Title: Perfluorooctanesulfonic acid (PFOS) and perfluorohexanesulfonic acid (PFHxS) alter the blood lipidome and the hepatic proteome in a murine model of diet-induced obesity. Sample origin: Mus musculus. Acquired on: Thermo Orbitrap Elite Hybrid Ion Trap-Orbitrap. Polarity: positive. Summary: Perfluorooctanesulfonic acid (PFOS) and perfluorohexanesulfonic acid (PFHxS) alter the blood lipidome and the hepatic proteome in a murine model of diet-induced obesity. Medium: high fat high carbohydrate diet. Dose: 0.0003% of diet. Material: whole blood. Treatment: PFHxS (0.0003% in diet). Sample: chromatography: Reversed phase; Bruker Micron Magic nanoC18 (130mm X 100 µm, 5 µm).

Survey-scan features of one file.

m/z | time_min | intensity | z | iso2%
627.871 | 35.05 | 1.2e3 | - | -
704.932 | 35.05 | 1.2e3 | - | -
583.253 | 35.10 | 2.4e3 | - | -
660.906 | 35.10 | 1.7e3 | 2 | -
439.230 | 35.10 | 1.6e3 | - | -
696.418 | 35.10 | 1.4e3 | 2 | -
419.277 | 35.10 | 1.4e3 | - | -
577.102 | 35.10 | 1.4e3 | - | -
384.329 | 35.10 | 1.4e3 | - | -
470.085 | 35.10 | 1.3e3 | - | -
605.135 | 35.10 | 1.2e3 | - | -
481.262 | 35.10 | 1.1e3 | - | -
597.132 | 35.10 | 1.1e3 | - | -
647.407 | 35.10 | 1.1e3 | - | -
501.086 | 35.14 | 4.1e3 | - | -
423.289 | 35.14 | 2.8e3 | - | -
484.282 | 35.14 | 1.7e3 | - | -
691.433 | 35.14 | 1.4e3 | - | -
387.289 | 35.14 | 1.4e3 | - | -
621.076 | 35.14 | 1.3e3 | - | -
715.924 | 35.14 | 1.2e3 | - | -
469.135 | 35.14 | 1.2e3 | - | -
641.371 | 35.14 | 1.2e3 | - | -
713.445 | 35.14 | 1.1e3 | - | -
628.192 | 35.19 | 1.2e4 | 1 | -
537.148 | 35.19 | 5.4e3 | - | -
398.066 | 35.19 | 4.2e3 | - | -
702.211 | 35.19 | 3.3e3 | - | -
578.344 | 35.19 | 1.2e3 | - | -
449.096 | 35.19 | 1.1e3 | - | -
396.098 | 35.19 | 1.1e3 | - | -
615.370 | 35.19 | 1.0e3 | - | -
703.295 | 35.19 | 9.5e2 | - | -
563.106 | 35.25 | 5.9e3 | - | -
575.103 | 35.25 | 3.6e3 | 1 | -
367.992 | 35.25 | 3.0e3 | - | -
391.246 | 35.25 | 2.8e3 | - | -
496.207 | 35.25 | 2.6e3 | - | -
437.235 | 35.25 | 1.7e3 | - | -
491.085 | 35.25 | 1.3e3 | - | -
